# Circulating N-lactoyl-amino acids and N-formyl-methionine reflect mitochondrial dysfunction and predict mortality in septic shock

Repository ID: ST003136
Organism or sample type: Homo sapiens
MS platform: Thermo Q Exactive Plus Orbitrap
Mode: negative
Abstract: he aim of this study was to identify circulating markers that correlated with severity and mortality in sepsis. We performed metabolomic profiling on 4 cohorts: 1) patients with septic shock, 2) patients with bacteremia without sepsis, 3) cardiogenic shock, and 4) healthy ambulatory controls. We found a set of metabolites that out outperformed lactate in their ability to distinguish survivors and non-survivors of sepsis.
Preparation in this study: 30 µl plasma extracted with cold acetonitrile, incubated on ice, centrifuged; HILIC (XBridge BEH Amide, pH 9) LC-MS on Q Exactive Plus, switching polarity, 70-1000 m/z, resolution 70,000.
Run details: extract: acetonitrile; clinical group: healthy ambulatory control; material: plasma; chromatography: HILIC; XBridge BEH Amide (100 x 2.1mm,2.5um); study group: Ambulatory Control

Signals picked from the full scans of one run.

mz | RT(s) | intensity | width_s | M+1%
250.072 | 196 | 4.2e4 | 7 | -
200.998 | 196 | 4.1e4 | 7 | -
128.999 | 196 | 4.0e4 | 8 | -
133.014 | 196 | 3.6e4 | 34 | -
245.061 | 197 | 4.0e5 | 8 | -
315.042 | 197 | 3.9e5 | 17 | 11
220.971 | 197 | 3.6e5 | 15 | -
195.103 | 197 | 3.1e5 | 12 | -
243.135 | 197 | 2.3e5 | 8 | -
115.004 | 197 | 2.2e5 | 17 | -
135.045 | 197 | 1.6e5 | 14 | -
222.968 | 197 | 1.5e5 | 14 | -
156.067 | 197 | 1.1e5 | 39 | -
172.098 | 197 | 1.1e5 | 12 | -
182.046 | 197 | 1.0e5 | 14 | -
488.193 | 197 | 9.7e4 | 12 | -
176.961 | 197 | 9.4e4 | 11 | -
132.868 | 197 | 9.3e4 | 40 | -
180.067 | 197 | 8.9e4 | 11 | -
220.061 | 197 | 8.5e4 | 14 | -
292.071 | 197 | 7.7e4 | 9 | -
528.264 | 197 | 7.6e4 | 11 | -
222.077 | 197 | 7.4e4 | 14 | -
273.007 | 197 | 7.3e4 | 9 | -
186.041 | 197 | 7.1e4 | 12 | -
249.065 | 197 | 6.8e4 | 9 | -
313.909 | 197 | 6.7e4 | 13 | -
342.078 | 197 | 6.7e4 | 14 | -
217.012 | 197 | 6.0e4 | 14 | -
184.005 | 197 | 5.1e4 | 5 | -
198.077 | 197 | 5.0e4 | 13 | -
442.142 | 197 | 5.0e4 | 13 | -
149.072 | 197 | 4.6e4 | 11 | -
465.249 | 197 | 4.5e4 | 11 | -
142.015 | 197 | 3.7e4 | 7 | -
158.082 | 198 | 3.5e5 | 21 | -
158.939 | 198 | 1.6e5 | 15 | -
163.040 | 198 | 1.3e5 | 14 | -
164.840 | 198 | 1.3e5 | 13 | -
149.025 | 198 | 1.1e5 | 8 | -
166.984 | 198 | 1.1e5 | 18 | -
278.975 | 198 | 9.8e4 | 14 | -
200.986 | 198 | 9.6e4 | 14 | -
197.046 | 198 | 7.2e4 | 18 | -
214.997 | 198 | 6.2e4 | 18 | -
119.050 | 198 | 4.7e4 | 14 | -
178.035 | 198 | 4.3e4 | 13 | -
240.028 | 198 | 4.0e4 | 6 | -
164.058 | 200 | 6.4e5 | 10 | -
197.808 | 200 | 3.3e5 | 8 | -
210.932 | 200 | 3.2e5 | 18 | -
276.978 | 200 | 2.5e5 | 13 | -
195.811 | 200 | 2.5e5 | 8 | -
200.035 | 200 | 1.7e5 | 8 | -
199.805 | 200 | 1.3e5 | 11 | -
314.905 | 200 | 9.6e4 | 18 | -
277.090 | 200 | 9.2e4 | 11 | -
250.982 | 200 | 7.4e4 | 13 | -
209.934 | 200 | 7.1e4 | 13 | -
202.032 | 200 | 5.7e4 | 6 | -
311.912 | 200 | 5.7e4 | 11 | -
275.982 | 200 | 5.7e4 | 12 | -
317.160 | 200 | 4.6e4 | 17 | -
330.919 | 201 | 5.2e5 | 13 | 23
312.909 | 201 | 2.2e5 | 19 | -
329.923 | 201 | 1.2e5 | 15 | -
286.912 | 201 | 6.7e4 | 11 | -
277.978 | 201 | 4.4e4 | 7 | -
300.968 | 201 | 3.6e4 | 20 | -
258.921 | 202 | 2.8e5 | 28 | -
172.958 | 202 | 7.2e4 | 22 | -
257.925 | 202 | 6.7e4 | 26 | -
346.092 | 202 | 6.1e4 | 11 | -
263.628 | 202 | 5.6e4 | 12 | -
310.116 | 202 | 5.3e4 | 9 | -
367.055 | 202 | 3.8e4 | 10 | -
250.945 | 202 | 3.2e4 | 15 | -
233.935 | 202 | 2.8e4 | 20 | -
77.016 | 203 | 5.1e4 | 8 | -
259.921 | 203 | 5.1e4 | 20 | -
245.078 | 204 | 1.8e5 | 10 | 9
385.028 | 204 | 3.5e4 | 7 | -
185.022 | 206 | 1.8e5 | 11 | -
276.932 | 206 | 1.1e5 | 26 | -
97.005 | 207 | 1.5e5 | 9 | -
187.019 | 207 | 6.2e4 | 12 | -
195.010 | 207 | 5.4e4 | 10 | -
253.019 | 207 | 4.8e4 | 15 | -
158.119 | 207 | 3.8e4 | 9 | -
158.034 | 207 | 3.4e4 | 9 | -
380.906 | 207 | 3.1e4 | 21 | -
162.042 | 207 | 3.1e4 | 12 | -
305.055 | 208 | 3.8e5 | 10 | 10
114.031 | 208 | 2.8e5 | 9 | -
193.013 | 208 | 1.8e5 | 9 | -
217.062 | 208 | 9.2e4 | 16 | -
260.918 | 208 | 3.5e4 | 21 | -
293.055 | 208 | 3.4e4 | 8 | -
140.010 | 208 | 3.3e4 | 9 | -
663.231 | 212 | 7.9e4 | 6 | -
619.289 | 213 | 3.8e5 | 6 | 37
215.015 | 213 | 2.4e5 | 9 | -
151.040 | 213 | 1.3e5 | 42 | -
597.305 | 213 | 1.3e5 | 6 | -
199.954 | 213 | 1.2e5 | 32 | -
217.012 | 213 | 8.8e4 | 9 | -
599.321 | 213 | 8.0e4 | 6 | -
621.305 | 213 | 5.6e4 | 6 | -
332.077 | 213 | 4.2e4 | 8 | -
695.998 | 213 | 3.1e4 | 19 | -
162.839 | 215 | 6.1e5 | 11 | -
160.842 | 215 | 6.1e5 | 11 | -
595.289 | 215 | 2.2e5 | 6 | 27
164.836 | 215 | 1.7e5 | 10 | -
199.805 | 215 | 1.5e5 | 10 | -
200.951 | 215 | 8.6e4 | 31 | -
232.925 | 215 | 5.8e4 | 22 | -
313.120 | 215 | 2.8e4 | 5 | -
183.052 | 216 | 2.9e5 | 11 | -
197.958 | 216 | 2.3e5 | 42 | -
615.292 | 216 | 8.4e4 | 11 | 42
180.053 | 216 | 5.9e4 | 9 | -
199.038 | 217 | 2.4e5 | 16 | -
293.066 | 217 | 6.5e4 | 9 | -
267.035 | 217 | 6.1e4 | 21 | -
151.026 | 218 | 6.0e5 | 4 | -
197.808 | 218 | 3.4e5 | 10 | -
77.016 | 218 | 3.1e5 | 11 | -
195.811 | 218 | 2.5e5 | 5 | -
243.135 | 218 | 1.9e5 | 6 | -
262.620 | 218 | 1.3e5 | 6 | -
106.923 | 218 | 5.8e4 | 28 | -
269.249 | 218 | 3.4e4 | 21 | -
318.968 | 218 | 3.3e4 | 8 | -
325.093 | 218 | 3.0e4 | 6 | -
139.985 | 220 | 3.7e5 | 10 | -
263.628 | 220 | 3.5e5 | 6 | 26
462.177 | 220 | 1.1e5 | 6 | -
280.993 | 220 | 5.6e4 | 8 | -
282.991 | 220 | 5.1e4 | 8 | -
476.183 | 220 | 2.9e4 | 9 | -
528.264 | 221 | 2.2e5 | 6 | 32
138.056 | 221 | 1.2e5 | 11 | -
242.961 | 221 | 9.0e4 | 24 | -
252.088 | 221 | 6.3e4 | 7 | -
167.035 | 221 | 6.1e4 | 14 | -
302.928 | 221 | 6.0e4 | 18 | -
138.988 | 221 | 5.7e4 | 22 | -
836.674 | 221 | 4.5e4 | 19 | -
611.380 | 221 | 3.6e4 | 6 | -
241.965 | 221 | 3.5e4 | 15 | -
198.065 | 221 | 3.2e4 | 6 | -
694.001 | 221 | 3.0e4 | 16 | -
70.946 | 222 | 5.9e5 | 27 | -
241.120 | 222 | 5.4e5 | 9 | 10
140.976 | 222 | 3.9e5 | 27 | 8
279.233 | 222 | 3.3e5 | 21 | 21
264.101 | 222 | 2.7e5 | 6 | -
89.970 | 222 | 2.2e5 | 28 | -
127.051 | 222 | 2.1e5 | 7 | -
74.940 | 222 | 1.4e5 | 27 | -
125.946 | 222 | 1.2e5 | 20 | -
197.973 | 222 | 1.1e5 | 21 | -
123.949 | 222 | 1.1e5 | 27 | -
371.098 | 222 | 7.9e4 | 5 | -
838.005 | 222 | 7.2e4 | 15 | -
233.045 | 222 | 5.7e4 | 6 | -
369.083 | 222 | 5.4e4 | 12 | -
695.332 | 222 | 4.7e4 | 11 | -
328.484 | 222 | 4.4e4 | 16 | -
146.028 | 222 | 4.1e4 | 9 | -
329.483 | 222 | 4.0e4 | 18 | -
72.943 | 223 | 6.3e5 | 25 | -
299.081 | 223 | 6.0e5 | 6 | 17
258.992 | 223 | 3.4e5 | 7 | -
87.973 | 223 | 3.3e5 | 27 | -
195.049 | 223 | 2.9e5 | 7 | -
130.051 | 223 | 2.4e5 | 17 | -
126.031 | 223 | 2.3e5 | 20 | -
108.030 | 223 | 2.2e5 | 12 | -
150.056 | 223 | 2.0e5 | 7 | -
195.976 | 223 | 1.8e5 | 31 | -
215.010 | 223 | 1.6e5 | 246 | -
193.979 | 223 | 1.6e5 | 20 | -
261.008 | 223 | 1.6e5 | 7 | -
601.277 | 223 | 1.5e5 | 9 | 34
201.113 | 223 | 9.5e4 | 12 | -
128.010 | 223 | 9.2e4 | 11 | -
125.036 | 223 | 9.0e4 | 15 | -
302.115 | 223 | 7.4e4 | 5 | -
291.210 | 223 | 5.2e4 | 9 | -
197.022 | 223 | 5.0e4 | 7 | -
134.865 | 223 | 4.5e4 | 42 | -
126.056 | 223 | 4.3e4 | 30 | -
210.067 | 223 | 3.8e4 | 10 | -
944.012 | 223 | 3.7e4 | 15 | -
290.776 | 223 | 3.7e4 | 16 | -
301.983 | 223 | 3.4e4 | 12 | -
149.024 | 223 | 3.2e4 | 18 | -
355.984 | 223 | 2.8e4 | 11 | -
112.999 | 224 | 7.7e5 | 14 | 8
116.035 | 224 | 7.4e5 | 14 | 12
112.986 | 224 | 6.3e5 | 15 | -
128.035 | 224 | 6.3e5 | 11 | -
145.051 | 224 | 5.3e5 | 11 | -
105.019 | 224 | 4.4e5 | 14 | -
173.082 | 224 | 3.4e5 | 12 | -
119.045 | 224 | 3.3e5 | 14 | -
166.018 | 224 | 3.2e5 | 7 | -
159.066 | 224 | 3.2e5 | 12 | -
187.098 | 224 | 2.8e5 | 14 | -
281.249 | 224 | 2.6e5 | 25 | 20
127.015 | 224 | 2.6e5 | 20 | -
112.015 | 224 | 2.4e5 | 16 | -
72.993 | 224 | 2.0e5 | 20 | -
257.176 | 224 | 1.6e5 | 7 | -
245.013 | 224 | 1.6e5 | 6 | -
222.077 | 224 | 1.6e5 | 6 | -
123.048 | 224 | 1.5e5 | 15 | -
288.779 | 224 | 1.3e5 | 15 | -
196.029 | 224 | 1.2e5 | 7 | -
121.033 | 224 | 1.1e5 | 10 | -
157.051 | 224 | 1.1e5 | 15 | -
230.023 | 224 | 9.3e4 | 9 | -
319.059 | 224 | 9.2e4 | 6 | -
248.096 | 224 | 8.6e4 | 5 | -
99.926 | 224 | 8.2e4 | 32 | -
121.044 | 224 | 7.9e4 | 12 | -
108.920 | 224 | 7.5e4 | 26 | -
156.030 | 224 | 6.7e4 | 16 | -
120.049 | 224 | 6.6e4 | 16 | -
153.031 | 224 | 5.9e4 | 25 | -
141.031 | 224 | 5.8e4 | 32 | -
481.245 | 224 | 5.6e4 | 5 | -
140.035 | 224 | 5.5e4 | 30 | -
192.067 | 224 | 5.4e4 | 10 | -
545.216 | 224 | 4.8e4 | 10 | -
100.041 | 224 | 4.8e4 | 9 | -
201.077 | 224 | 4.8e4 | 12 | -
169.062 | 224 | 4.1e4 | 10 | -
295.228 | 224 | 4.1e4 | 17 | -
129.056 | 226 | 6.9e5 | 22 | -
88.004 | 226 | 6.6e5 | 14 | -
144.067 | 226 | 6.5e5 | 6 | -
105.053 | 226 | 5.9e5 | 6 | -
151.007 | 226 | 5.7e5 | 5 | -
220.115 | 226 | 5.7e5 | 4 | -
283.264 | 226 | 5.4e5 | 22 | 18
152.002 | 226 | 4.7e5 | 5 | -
273.008 | 226 | 4.6e5 | 6 | 10
158.082 | 226 | 4.3e5 | 6 | 10
79.957 | 226 | 4.2e5 | 5 | -
214.077 | 226 | 4.2e5 | 4 | -
94.981 | 226 | 3.9e5 | 5 | -
196.048 | 226 | 3.3e5 | 5 | -
129.036 | 226 | 3.1e5 | 5 | -
145.014 | 226 | 3.1e5 | 9 | -
144.030 | 226 | 2.9e5 | 6 | -
132.055 | 226 | 2.7e5 | 4 | 17
147.066 | 226 | 2.6e5 | 5 | -
254.040 | 226 | 2.6e5 | 6 | -
251.021 | 226 | 2.6e5 | 6 | -
224.057 | 226 | 2.4e5 | 5 | -
208.062 | 226 | 2.4e5 | 7 | -
210.033 | 226 | 2.4e5 | 6 | -
188.093 | 226 | 2.3e5 | 5 | -
255.160 | 226 | 2.0e5 | 11 | -
509.239 | 226 | 1.8e5 | 7 | 25
253.083 | 226 | 1.8e5 | 6 | -
106.981 | 226 | 1.6e5 | 4 | -
186.114 | 226 | 1.5e5 | 6 | -
159.030 | 226 | 1.4e5 | 10 | -
112.040 | 226 | 1.4e5 | 25 | -
123.056 | 226 | 1.4e5 | 5 | -
143.035 | 226 | 1.4e5 | 12 | -
269.212 | 226 | 1.4e5 | 21 | -
183.139 | 226 | 1.3e5 | 6 | -
253.043 | 226 | 1.3e5 | 5 | -
189.004 | 226 | 1.2e5 | 7 | -
250.025 | 226 | 1.2e5 | 6 | -
303.233 | 226 | 1.2e5 | 20 | -
171.066 | 226 | 1.2e5 | 14 | -
177.023 | 226 | 1.1e5 | 6 | -
295.051 | 226 | 1.1e5 | 5 | -
187.061 | 226 | 1.0e5 | 11 | -
157.062 | 226 | 1.0e5 | 9 | -
155.046 | 226 | 9.2e4 | 6 | -
297.244 | 226 | 8.8e4 | 22 | -
124.040 | 226 | 7.9e4 | 35 | -
91.051 | 226 | 7.8e4 | 26 | -
185.082 | 226 | 6.8e4 | 22 | -
123.020 | 226 | 6.3e4 | 44 | -
173.046 | 226 | 6.2e4 | 19 | -
252.099 | 226 | 6.1e4 | 5 | -
172.062 | 226 | 5.7e4 | 6 | -
90.011 | 226 | 5.4e4 | 10 | -
170.046 | 226 | 5.0e4 | 22 | -
395.128 | 226 | 4.7e4 | 9 | -
127.076 | 226 | 4.5e4 | 25 | -
241.218 | 226 | 4.3e4 | 37 | -
189.077 | 226 | 3.5e4 | 10 | -
115.040 | 227 | 4.8e5 | 19 | -
100.004 | 227 | 2.4e5 | 10 | -
195.033 | 227 | 1.7e5 | 6 | -
143.071 | 227 | 1.7e5 | 40 | -
243.160 | 227 | 1.6e5 | 7 | -
158.046 | 227 | 1.5e5 | 9 | -
180.034 | 227 | 1.4e5 | 6 | -
157.087 | 227 | 1.3e5 | 11 | -
328.998 | 227 | 1.3e5 | 9 | -
252.080 | 227 | 1.2e5 | 5 | -
269.176 | 227 | 1.2e5 | 6 | -
332.017 | 227 | 1.2e5 | 6 | -
288.010 | 227 | 1.1e5 | 5 | -
114.056 | 227 | 9.1e4 | 22 | -
243.045 | 227 | 8.9e4 | 5 | -
249.061 | 227 | 8.8e4 | 11 | -
284.991 | 227 | 8.2e4 | 6 | -
92.975 | 227 | 7.7e4 | 31 | -
253.218 | 227 | 7.4e4 | 22 | -
305.055 | 227 | 7.3e4 | 9 | -
159.103 | 227 | 6.5e4 | 14 | -
328.002 | 227 | 6.2e4 | 7 | -
141.056 | 227 | 5.9e4 | 6 | -
169.087 | 227 | 4.5e4 | 25 | -
185.118 | 227 | 4.2e4 | 26 | -
271.228 | 227 | 3.7e4 | 21 | -
381.132 | 228 | 3.5e5 | 14 | 15
233.084 | 228 | 2.5e5 | 6 | -
236.103 | 228 | 2.4e5 | 6 | -
631.241 | 228 | 2.4e5 | 7 | 39
253.145 | 228 | 2.1e5 | 10 | -
312.823 | 228 | 2.0e5 | 22 | -
137.024 | 228 | 1.8e5 | 17 | -
110.025 | 228 | 1.1e5 | 27 | -
93.035 | 228 | 1.1e5 | 11 | -
141.019 | 228 | 1.1e5 | 5 | -
230.997 | 228 | 9.8e4 | 6 | -
278.938 | 228 | 9.4e4 | 25 | -
500.279 | 228 | 9.4e4 | 9 | -
289.189 | 228 | 8.9e4 | 5 | -
128.047 | 228 | 8.4e4 | 6 | -
182.950 | 228 | 7.8e4 | 6 | -
97.030 | 228 | 7.8e4 | 9 | -
143.131 | 228 | 7.7e4 | 7 | -
356.916 | 228 | 6.3e4 | 15 | -
277.942 | 228 | 5.4e4 | 16 | -
132.946 | 228 | 4.5e4 | 32 | -
280.936 | 228 | 4.5e4 | 31 | -
182.046 | 228 | 3.7e4 | 12 | -
232.976 | 229 | 5.3e5 | 5 | -
224.028 | 229 | 5.2e5 | 6 | -
207.014 | 229 | 2.7e5 | 9 | -
312.909 | 229 | 2.4e5 | 10 | 22
325.166 | 229 | 8.9e4 | 7 | -
130.087 | 229 | 8.7e4 | 10 | -
495.224 | 229 | 7.9e4 | 6 | -
206.017 | 229 | 7.6e4 | 7 | -
327.163 | 229 | 7.0e4 | 5 | -
223.027 | 229 | 5.2e4 | 7 | -
311.912 | 229 | 5.2e4 | 13 | -
137.987 | 229 | 4.9e4 | 10 | -
262.039 | 229 | 4.6e4 | 5 | -
248.064 | 229 | 4.3e4 | 6 | -
246.992 | 231 | 4.3e5 | 6 | -
229.119 | 231 | 3.7e5 | 5 | -
100.023 | 231 | 3.4e5 | 5 | -
144.012 | 231 | 1.7e5 | 6 | -
219.037 | 231 | 1.7e5 | 10 | -
539.250 | 231 | 1.4e5 | 5 | -
181.072 | 231 | 1.3e5 | 9 | -
163.007 | 231 | 1.2e5 | 6 | -
147.047 | 231 | 1.1e5 | 6 | -
122.025 | 231 | 1.1e5 | 72 | -
443.193 | 231 | 1.0e5 | 5 | -
303.002 | 231 | 9.4e4 | 8 | -
229.048 | 231 | 9.3e4 | 10 | -
235.069 | 231 | 9.0e4 | 6 | -
157.028 | 231 | 8.5e4 | 9 | -
226.024 | 231 | 8.1e4 | 6 | -
218.067 | 231 | 7.4e4 | 5 | -
177.041 | 231 | 7.3e4 | 9 | -
227.021 | 231 | 7.1e4 | 6 | -
144.103 | 231 | 6.2e4 | 8 | -
197.046 | 231 | 5.1e4 | 11 | -
227.104 | 231 | 4.8e4 | 5 | -
242.044 | 231 | 4.6e4 | 5 | -
118.970 | 231 | 4.5e4 | 22 | -
140.010 | 231 | 4.4e4 | 8 | -
336.899 | 231 | 4.3e4 | 6 | -
336.073 | 232 | 2.0e5 | 6 | -
213.017 | 232 | 1.9e5 | 10 | -
451.209 | 232 | 1.4e5 | 6 | -
183.016 | 232 | 1.2e5 | 6 | -
326.098 | 232 | 9.9e4 | 5 | -
121.051 | 232 | 8.6e4 | 8 | -
193.035 | 232 | 8.5e4 | 6 | -
92.931 | 232 | 6.7e4 | 11 | -
267.124 | 232 | 5.6e4 | 11 | -
94.928 | 232 | 5.0e4 | 14 | -
